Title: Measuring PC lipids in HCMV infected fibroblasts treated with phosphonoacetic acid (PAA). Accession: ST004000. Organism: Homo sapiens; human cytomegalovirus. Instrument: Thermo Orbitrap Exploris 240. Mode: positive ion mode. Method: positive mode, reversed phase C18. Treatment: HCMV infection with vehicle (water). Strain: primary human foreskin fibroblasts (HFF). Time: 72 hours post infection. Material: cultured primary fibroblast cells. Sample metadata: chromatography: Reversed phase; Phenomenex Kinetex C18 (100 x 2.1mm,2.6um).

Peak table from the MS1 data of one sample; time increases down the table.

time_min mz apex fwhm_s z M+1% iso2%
16.29 295.1903 8.1e4 14 - - -
16.29 491.3926 6.4e4 9 - - -
16.29 496.4197 6.3e4 7 - - -
16.31 438.3787 9.3e4 28 - - -
16.31 545.4394 9.3e4 33 - - -
16.32 778.5893 1.1e5 23 - - -
16.32 208.2060 6.2e4 15 - - -
16.34 561.4343 7.3e4 30 - - -
16.35 206.1903 1.3e5 13 - - -
16.35 311.2945 6.5e4 6 - - -
16.37 536.1648 6.5e4 8 - - -
16.40 561.1592 8.7e4 19 - - -
16.40 906.2592 6.7e4 19 - - -
16.42 221.1172 9.8e4 46 - - -
16.43 468.3889 7.4e4 27 - - -
16.43 582.8618 7.0e4 30 - - -
16.45 707.4913 8.1e4 13 - - -
16.47 241.2219 6.2e4 17 - - -
16.48 835.2395 7.6e4 25 - - -
16.48 700.2537 6.3e4 10 - - -
16.51 547.4550 6.2e4 14 - - -
16.53 530.4202 8.4e4 47 - - -
16.53 547.4184 7.9e4 46 - - -
16.55 379.9164 9.3e4 123 - - -
16.56 251.1642 9.6e4 21 - - -
16.56 304.2288 6.8e4 6 - - -
16.59 699.2562 8.8e4 24 - - -
16.59 520.4357 8.0e4 26 - - -
16.59 712.4865 7.5e4 8 - - -
16.59 556.4416 6.3e4 45 - - -
16.61 871.6472 2.2e5 13 - - -
16.61 517.4466 7.6e4 13 - - -
16.63 695.7214 7.3e4 8 - - -
16.63 550.4106 6.7e4 13 - - -
16.63 562.2813 6.5e4 11 - - -
16.64 698.2549 1.3e5 10 - - -
16.64 611.1847 1.3e5 8 - - -
16.64 467.4936 8.2e4 14 - - -
16.64 237.1960 6.7e4 26 - - -
16.67 778.5539 1.1e5 37 - - -
16.67 496.4200 1.0e5 40 - - -
16.67 575.1750 9.1e4 13 - - -
16.67 213.2042 8.6e4 50 - - -
16.67 561.1593 6.4e4 17 - - -
16.69 210.1853 6.7e4 14 - - -
16.71 564.4256 8.9e4 41 - - -
16.71 614.4832 6.5e4 11 - - -
16.71 431.2377 6.5e4 20 - - -
16.72 306.2904 9.4e4 19 - - -
16.74 907.2595 6.4e4 16 - - -
16.75 533.4395 1.0e5 7 - - -
16.75 574.4468 9.3e4 13 - - -
16.75 835.2395 8.5e4 40 - - -
16.75 224.0869 7.4e4 9 - - -
16.77 300.0722 8.5e4 40 - - -
16.77 800.5936 7.0e4 13 - - -
16.77 544.1372 6.8e4 23 - - -
16.79 559.4935 1.6e5 6 - - -
16.79 610.6244 7.0e4 29 - - -
16.80 738.5491 9.7e4 23 - - -
16.82 707.4912 8.9e4 27 - - -
16.82 561.4344 8.3e4 17 - - -
16.82 394.3465 7.9e4 42 - - -
16.82 304.2287 6.7e4 11 - - -
16.84 685.4353 7.7e4 13 - - -
16.84 251.1641 7.7e4 30 - - -
16.84 485.4675 6.9e4 8 - - -
16.85 533.4027 8.9e4 66 - - -
16.85 804.6043 8.2e4 16 - - -
16.88 225.2092 1.8e5 175 - - -
16.88 228.2321 1.7e5 17 - - -
16.88 438.3784 7.4e4 17 - - -
16.90 654.3133 1.3e5 40 - - -
16.90 444.4046 8.5e4 36 - - -
16.90 862.6469 7.5e4 11 - - -
16.92 419.3155 1.2e5 7 - - -
16.93 306.2904 6.6e4 5 - - -
16.96 531.4620 7.1e4 37 - - -
16.96 561.1592 6.7e4 38 - - -
16.96 556.2546 6.2e4 15 - - -
16.98 668.3289 6.7e4 12 - - -
17.00 340.3483 6.3e4 10 - - -
17.01 687.2014 6.7e4 8 - - -
17.03 547.4182 8.3e4 36 - - -
17.03 574.4466 7.2e4 9 - - -
17.03 906.2589 7.1e4 52 - - -
17.03 463.4258 6.6e4 20 - - -
17.04 468.3889 8.5e4 11 - - -
17.04 238.1671 6.3e4 5 - - -
17.06 562.2815 7.0e4 7 - - -
17.09 224.0869 8.5e4 18 - - -
17.11 306.2904 7.7e4 22 - - -
17.12 447.3468 9.9e4 35 - - -
17.12 575.1747 8.1e4 33 - - -
17.12 298.2113 8.0e4 14 - - -
17.12 266.2226 8.0e4 17 - - -
17.12 804.6048 6.7e4 8 - - -
17.14 590.4331 2.4e5 98 - - -
17.14 762.2191 6.9e4 24 - - -
17.16 482.0203 8.4e4 35 - - -
